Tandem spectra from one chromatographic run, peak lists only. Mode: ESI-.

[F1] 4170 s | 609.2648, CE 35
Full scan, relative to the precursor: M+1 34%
195.1430|33, 246.8341|41, 264.1632|44, 277.2567|84, 302.3408|30, 311.3198|80, 318.9499|84, 345.3953|31, 347.2338|160, 348.3600|34, 349.4327|41, 372.3394|32, 375.0923|45, 403.0087|52, 449.3912|31, 453.2774|38, 459.5242|56, 473.3896|227, 479.4062|28, 487.1895|187, 488.4199|46, 489.7568|70, 491.0911|165, 503.3685|65, 505.3859|577, 513.4327|40, 515.3764|111, 516.0749|28, 517.1292|417, 533.3953|171, 535.4606|62, 548.0795|42, 549.5793|55, 565.1888|412, 577.1033|1000, 590.6846|118

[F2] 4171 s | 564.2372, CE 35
249.2406|38, 254.1209|54, 255.1050|71, 269.2049|550, 270.1101|1000, 271.2435|57, 274.1964|35, 288.0500|59, 292.8362|30, 293.9922|31, 304.1360|96, 306.0870|335, 312.3495|48, 373.3506|37, 391.3724|43, 410.3212|92, 414.4877|111, 428.1342|66, 431.0212|34, 431.9949|114, 444.1609|180, 461.6902|67, 468.4653|38, 471.2962|41, 483.5358|41, 484.1672|32, 489.1501|69, 492.2538|31, 502.4852|38, 512.4036|75, 517.9150|87, 520.1901|161, 528.4741|64, 542.0369|31, 542.7913|143, 546.4807|156

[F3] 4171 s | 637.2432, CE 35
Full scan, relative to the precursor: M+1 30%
232.0139|23, 250.0316|38, 327.2205|31, 345.2114|33, 361.0576|49, 365.2657|163, 379.2174|1000, 395.3950|21, 503.2590|52, 591.2609|23, 614.2979|30, 619.1773|37

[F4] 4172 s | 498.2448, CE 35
300.0876|55, 318.3108|71, 381.3295|30, 386.8308|21, 390.0716|25, 436.2341|27, 454.3604|1000, 462.3806|162, 466.3961|54, 470.3553|29, 480.3202|52, 481.2193|36

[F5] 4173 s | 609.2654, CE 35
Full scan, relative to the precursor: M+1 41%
221.1160|52, 264.3125|39, 303.1459|68, 310.7744|42, 320.9917|43, 332.2867|162, 345.2772|62, 347.2751|79, 349.2598|44, 361.4269|94, 373.2416|72, 387.1323|144, 404.7064|54, 417.1641|41, 419.3252|41, 429.2702|80, 433.2014|35, 450.1356|81, 472.7016|47, 473.3445|276, 479.2997|40, 487.4387|275, 491.1964|200, 493.3349|39, 505.2490|826, 515.2479|135, 517.2789|1000, 519.2526|63, 529.1682|46, 533.2396|493, 547.2700|172, 563.9879|50, 565.3409|339, 577.1179|986, 590.4137|50, 591.6557|75

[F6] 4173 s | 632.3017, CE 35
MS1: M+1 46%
179.0138|34, 210.1450|52, 228.2842|27, 254.0871|304, 272.1757|1000, 273.1609|32, 306.1672|21, 326.1563|22, 359.1558|308, 503.3808|39, 512.1649|21, 586.2189|31, 608.7595|25, 614.3766|32

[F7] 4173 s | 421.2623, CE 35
190.0588|23, 197.1482|20, 234.8843|52, 239.2780|24, 250.0981|35, 255.2607|69, 263.3050|67, 266.9670|40, 271.2849|41, 305.8130|56, 323.3425|36, 328.2202|29, 330.4028|25, 341.2214|78, 343.2400|41, 349.3254|93, 357.2856|1000, 358.9509|65, 361.3369|171, 374.4252|159, 375.2118|433, 377.3376|296, 385.2856|83, 389.3195|148, 390.3433|65, 394.9863|52, 403.2070|228, 404.3206|29, 405.4194|78, 406.3059|47, 407.2599|78, 413.9588|30

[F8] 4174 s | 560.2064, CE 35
255.1265|49, 316.3381|41, 325.0021|56, 330.8768|54, 344.0844|47, 356.2510|99, 366.1695|20, 372.1450|30, 411.3865|49, 412.4086|23, 419.0691|33, 421.1382|100, 430.3436|29, 439.3055|167, 455.3314|38, 457.4199|32, 465.2985|76, 471.4363|39, 483.3003|170, 497.5292|22, 499.2540|177, 515.3438|109, 517.3021|307, 527.2180|470, 543.3092|1000

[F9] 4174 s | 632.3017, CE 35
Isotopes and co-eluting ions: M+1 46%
179.0489|20, 197.2131|37, 210.0803|40, 254.1225|329, 272.0950|1000, 273.1843|221, 306.2004|24, 359.2337|161, 360.2906|85, 503.1741|25, 538.4091|21, 571.2979|25, 587.2248|32

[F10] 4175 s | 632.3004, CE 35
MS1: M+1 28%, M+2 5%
210.0658|63, 254.1520|244, 272.0711|1000, 306.1479|24, 359.3425|158, 502.9929|47, 614.1737|22

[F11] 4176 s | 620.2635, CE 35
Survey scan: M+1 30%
197.0828|58, 273.8663|114, 279.1389|42, 285.1531|155, 308.2581|126, 327.0422|49, 330.1758|53, 332.1363|39, 338.1034|42, 360.2473|488, 378.1946|1000, 386.2725|76, 389.2291|95, 399.1049|42, 421.0488|36, 429.4352|340, 452.4965|61, 473.2859|36, 499.2322|83, 510.7067|57, 515.6688|185, 524.4974|304, 527.4854|55, 532.1804|81, 573.8790|56, 575.1442|313, 576.1782|245, 584.2537|43, 586.2968|39, 592.4961|75, 594.0345|99, 598.3252|103, 601.2654|123, 602.3526|248, 605.9265|52, 616.0845|236

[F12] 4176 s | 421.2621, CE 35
157.1073|26, 181.1381|73, 195.2107|73, 204.9417|78, 240.9216|100, 249.9529|38, 253.0400|117, 260.0880|112, 267.1858|106, 277.7260|92, 295.2513|39, 297.1363|55, 300.0392|118, 306.0805|30, 307.3590|53, 325.2171|137, 332.4103|69, 343.3438|173, 353.0746|51, 357.3624|921, 358.7142|44, 359.3776|258, 361.3916|256, 373.2162|104, 375.1292|1000, 376.0408|32, 377.1125|336, 378.3388|31, 384.1702|94, 386.3855|67, 389.2257|644, 393.4795|55, 402.0603|156, 402.8663|368, 403.4826|100, 404.2261|79

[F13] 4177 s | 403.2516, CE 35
308.3475|38, 341.4233|240, 343.0645|29, 359.2826|1000, 369.1840|28, 373.0921|25, 387.3167|101, 391.2669|37

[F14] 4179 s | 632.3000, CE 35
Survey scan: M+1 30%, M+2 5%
179.1272|24, 210.0657|56, 211.0526|38, 254.0948|215, 255.1815|85, 256.1729|57, 272.1167|1000, 273.0930|418, 274.1382|206, 359.6518|69, 360.3542|116, 361.3348|116, 504.2331|38, 505.2433|43, 590.2670|24, 616.3613|31

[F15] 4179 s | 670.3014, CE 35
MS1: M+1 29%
236.9755|39, 254.0183|68, 266.1862|48, 272.2289|67, 288.1288|56, 306.1953|641, 310.1392|306, 317.2358|253, 344.3856|194, 355.9454|22, 387.0963|24, 518.7804|25, 560.5052|22, 594.2314|54, 595.4164|37, 606.5632|88, 609.6384|37, 620.2399|22, 638.2141|1000, 648.8562|49, 652.3329|36, 653.5140|62

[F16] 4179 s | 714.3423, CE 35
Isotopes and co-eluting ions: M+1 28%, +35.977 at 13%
210.0764|24, 236.0345|37, 272.1111|373, 306.1197|154, 424.4319|26, 441.4094|1000, 549.3795|24, 550.4117|24, 551.2507|55, 585.4213|154, 586.1465|50, 623.3676|50, 670.0660|25, 695.6679|29, 696.3243|266

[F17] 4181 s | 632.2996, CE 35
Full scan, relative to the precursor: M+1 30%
179.0542|33, 210.1521|62, 211.1663|38, 254.0883|210, 255.0709|98, 272.1067|1000, 273.0970|404, 274.1345|120, 359.2964|71, 360.3259|109, 361.3656|82

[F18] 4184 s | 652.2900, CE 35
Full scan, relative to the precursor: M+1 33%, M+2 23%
232.1825|58, 294.1826|55, 310.1116|21, 314.3015|40, 340.1987|187, 358.1972|270, 385.0435|26, 392.1931|898, 410.1851|1000, 420.2759|47, 425.8552|28, 448.2794|20, 465.3353|58, 522.9193|21, 556.2936|104, 561.8525|64, 598.7518|33, 600.3674|46, 606.3600|38, 608.4078|76, 609.3519|47, 610.4020|47, 618.8420|37, 634.5339|142, 638.0670|34

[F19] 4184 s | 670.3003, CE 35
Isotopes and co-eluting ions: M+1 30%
237.1364|71, 254.1580|37, 266.0855|120, 272.0508|45, 288.0840|24, 292.0386|56, 306.1353|405, 310.1772|1000, 317.3393|158, 344.0637|90, 471.4046|27, 482.4230|21, 575.4736|24, 595.4789|40, 624.2008|33, 638.2501|667, 652.2173|21

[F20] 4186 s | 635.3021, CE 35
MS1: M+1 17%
178.9217|28, 180.1464|21, 210.1555|56, 254.0537|350, 255.1155|125, 256.0844|80, 257.0806|25, 272.0895|1000, 273.0455|907, 274.1870|394, 275.0911|195, 359.3353|62, 360.3635|140, 361.2800|180, 362.3254|209, 506.2645|78, 531.2567|22, 617.2943|31

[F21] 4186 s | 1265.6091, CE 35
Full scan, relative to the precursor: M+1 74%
614.4974|197, 759.2346|177, 781.4310|201, 815.0627|60, 826.5828|68, 853.4153|52, 877.7045|93, 927.0133|385, 945.5618|176, 963.3206|109, 989.2919|241, 1049.6649|259, 1067.4982|203, 1069.2366|521, 1085.6875|130, 1101.5228|122, 1111.2866|1000, 1113.5972|142, 1122.7162|39, 1127.8660|238, 1135.9966|88, 1217.7070|72, 1221.0679|95, 1228.2832|93, 1235.5325|479, 1247.0620|738

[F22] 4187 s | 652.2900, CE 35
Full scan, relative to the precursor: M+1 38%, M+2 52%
232.1458|69, 249.1755|46, 294.0562|75, 321.1346|47, 340.2033|28, 341.2210|51, 358.4418|355, 376.1594|144, 382.4066|26, 392.1766|995, 394.6506|46, 410.2971|1000, 414.4498|156, 448.4055|54, 474.3067|60, 514.3116|178, 515.3533|43, 577.5702|98, 582.4656|69, 600.7234|75, 608.6035|219, 617.3089|75, 618.5671|446, 632.1269|36, 634.4561|250, 637.5490|46

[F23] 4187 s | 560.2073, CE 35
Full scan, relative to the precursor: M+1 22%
169.1631|25, 270.1883|39, 294.2778|25, 308.2632|26, 312.3324|25, 327.2321|24, 338.2594|42, 339.3983|30, 344.0433|39, 346.2467|47, 353.7195|65, 363.4085|27, 364.2064|28, 370.3901|41, 372.1368|40, 390.4242|167, 395.3843|30, 407.4123|66, 416.2103|23, 420.3643|49, 438.4479|111, 439.2852|25, 464.3094|55, 482.2896|558, 484.8102|28, 498.2690|201, 508.2101|63, 516.2205|369, 526.4384|175, 533.8020|21, 542.3333|1000, 543.2101|42

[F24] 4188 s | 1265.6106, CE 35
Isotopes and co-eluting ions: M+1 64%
759.4053|124, 792.5928|67, 855.0298|116, 927.4543|118, 962.7551|66, 1067.2067|101, 1085.1516|147, 1085.8723|226, 1087.4561|94, 1111.8674|57, 1113.8181|76, 1127.8989|143, 1136.3469|68, 1141.3635|121, 1187.6395|97, 1197.6741|267, 1205.4763|27, 1217.4811|37, 1235.4838|158, 1242.6105|454, 1247.3103|1000

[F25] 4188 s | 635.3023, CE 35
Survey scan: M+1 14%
178.9500|31, 179.9718|27, 181.1242|42, 210.1194|46, 211.1089|34, 254.0594|265, 255.1640|196, 256.1312|33, 257.0155|30, 272.1174|1000, 273.1193|644, 274.1072|373, 275.1262|129, 308.2013|21, 359.2640|29, 360.2573|71, 361.2274|137, 362.3437|135, 617.3922|43

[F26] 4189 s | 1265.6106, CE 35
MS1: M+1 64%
766.7830|29, 856.4730|63, 862.2690|34, 906.2048|72, 945.5510|37, 976.2565|38, 990.9683|72, 1006.1465|212, 1071.3527|28, 1085.9927|51, 1106.0266|1000, 1112.5701|87, 1114.5978|131, 1130.1849|46, 1172.4783|22, 1218.5000|80, 1236.6934|46, 1247.3647|55, 1248.2277|64

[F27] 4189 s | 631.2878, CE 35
287.1458|595, 439.2913|774, 555.9958|988, 587.3165|1000

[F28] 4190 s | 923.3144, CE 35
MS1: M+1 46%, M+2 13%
501.3342|35, 551.3350|60, 709.2248|38, 725.4740|33, 727.2645|1000, 741.3327|31, 781.2007|60, 875.3414|98, 887.2202|28, 905.2541|191

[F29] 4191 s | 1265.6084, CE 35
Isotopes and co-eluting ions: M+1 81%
672.7820|45, 802.5771|53, 816.3818|60, 863.4347|88, 889.5989|43, 916.7749|66, 946.1362|39, 948.3723|63, 963.3071|68, 966.5061|31, 1006.0454|256, 1023.5186|76, 1086.3661|265, 1106.0874|1000, 1112.3529|38, 1113.3051|25, 1128.4806|71, 1130.5002|32, 1174.6875|88, 1236.2227|171, 1248.2654|365

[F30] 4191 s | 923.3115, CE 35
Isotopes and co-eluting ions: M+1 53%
501.2883|25, 533.3587|25, 551.2800|38, 709.4586|21, 725.3060|36, 727.3561|1000, 781.2120|60, 875.2568|128, 905.0963|156

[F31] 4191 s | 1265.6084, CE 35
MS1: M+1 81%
587.6007|59, 756.4272|32, 775.6027|106, 929.0994|57, 993.4957|167, 995.2528|57, 1052.2297|37, 1053.2469|44, 1055.1653|122, 1071.5062|45, 1087.6289|138, 1106.2590|279, 1107.1870|252, 1129.2075|201, 1172.8750|50, 1178.0339|215, 1192.1798|65, 1223.6039|151, 1236.7881|151, 1237.4390|94, 1248.5344|89, 1249.4126|1000, 1250.0828|144

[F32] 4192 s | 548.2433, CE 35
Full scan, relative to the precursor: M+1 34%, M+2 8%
236.1952|85, 254.1031|310, 280.0249|76, 288.0724|624, 296.3279|58, 306.1839|1000, 314.1038|54, 347.2117|22, 358.8910|33, 370.2524|176, 375.4402|56, 385.2125|158, 393.2048|48, 402.2562|55, 408.1872|31, 420.0787|72, 441.3285|37, 446.7860|91, 452.2269|91, 462.3657|126, 470.2538|24, 472.9459|44, 485.3471|172, 496.4537|130, 502.7149|43, 504.4742|231, 514.2925|306, 515.5063|28, 516.4350|85, 530.2920|108, 531.4747|39

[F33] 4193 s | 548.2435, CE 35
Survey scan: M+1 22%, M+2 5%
176.9265|28, 213.0866|97, 229.2646|39, 254.1535|285, 272.0420|79, 277.2081|33, 279.9578|59, 288.1389|588, 291.1953|29, 306.1285|1000, 314.0720|51, 316.1249|37, 318.2719|26, 367.4388|26, 382.3124|66, 385.3419|86, 386.3105|29, 410.2050|38, 418.6526|32, 449.3842|50, 452.4923|35, 456.5166|39, 469.0883|62, 470.3223|59, 472.8732|58, 488.4094|63, 496.3643|130, 501.3041|66, 502.3607|36, 504.3581|205, 512.5059|61, 514.2695|103, 514.8740|49, 528.5571|26, 529.3687|40, 530.0994|116

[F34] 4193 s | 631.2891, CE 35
268.9669|390, 282.0345|64, 380.9863|159, 455.4654|599, 508.3475|121, 541.0523|140, 555.5648|245, 557.6068|140, 613.2300|1000, 624.1551|198

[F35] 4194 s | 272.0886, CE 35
127.9353|179, 143.0232|256, 146.0471|28, 179.0248|214, 185.0588|23, 197.0330|27, 210.1785|93, 228.1525|21, 254.1490|1000

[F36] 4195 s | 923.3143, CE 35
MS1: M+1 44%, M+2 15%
551.2801|26, 727.2473|1000, 728.2491|563, 729.1833|21, 781.4210|38, 782.3201|32, 875.2186|61, 876.3166|45, 905.1430|132, 906.2920|48

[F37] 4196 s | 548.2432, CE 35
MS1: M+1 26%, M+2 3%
161.1357|29, 192.8362|52, 211.1195|51, 254.2985|140, 255.2029|156, 274.0330|28, 288.2061|270, 289.2307|172, 306.1206|375, 307.0480|346, 317.3452|53, 330.3982|24, 340.2985|27, 341.3724|78, 345.3092|38, 355.3068|36, 373.3037|88, 383.3162|32, 385.4210|27, 393.2750|37, 401.2119|54, 418.8847|29, 422.1370|32, 429.2888|27, 433.1907|82, 453.1603|140, 460.3900|55, 461.5206|48, 469.5558|47, 471.1871|112, 497.3768|182, 504.3742|85, 505.4099|142, 515.2114|261, 519.3260|456, 531.2938|1000

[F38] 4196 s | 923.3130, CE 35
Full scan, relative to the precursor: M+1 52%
551.3641|32, 552.3376|31, 709.1697|30, 725.2338|36, 727.2609|1000, 728.2991|912, 781.2798|27, 782.2592|49, 875.1201|35, 876.1871|60, 905.1796|100, 906.2603|139

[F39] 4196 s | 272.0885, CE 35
128.0208|216, 143.0083|247, 146.0109|23, 179.0672|239, 184.9642|37, 196.9528|22, 210.1565|141, 227.2596|30, 228.1875|35, 254.0418|1000

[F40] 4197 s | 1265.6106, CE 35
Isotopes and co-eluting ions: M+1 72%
738.3640|72, 849.2797|40, 863.3334|59, 872.4858|198, 878.8108|53, 893.9591|135, 963.6965|303, 1007.1571|159, 1043.1892|150, 1052.5896|95, 1055.5909|370, 1073.2104|102, 1074.2473|224, 1087.6128|86, 1105.9558|107, 1106.9934|812, 1115.5344|289, 1129.5016|116, 1142.4568|111, 1143.4526|71, 1146.5842|94, 1237.6663|1000, 1249.2855|737

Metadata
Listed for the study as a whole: Petroselinum crispum, blank sample
Mass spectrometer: LTQ-FT (Thermo Fisher Scientific)
Sample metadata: cultivar: Paramount; organism: Petroselinum crispum; tissue: root; treatment: cultivation shelf grown
Dataset: LC-MS analysis of parsley
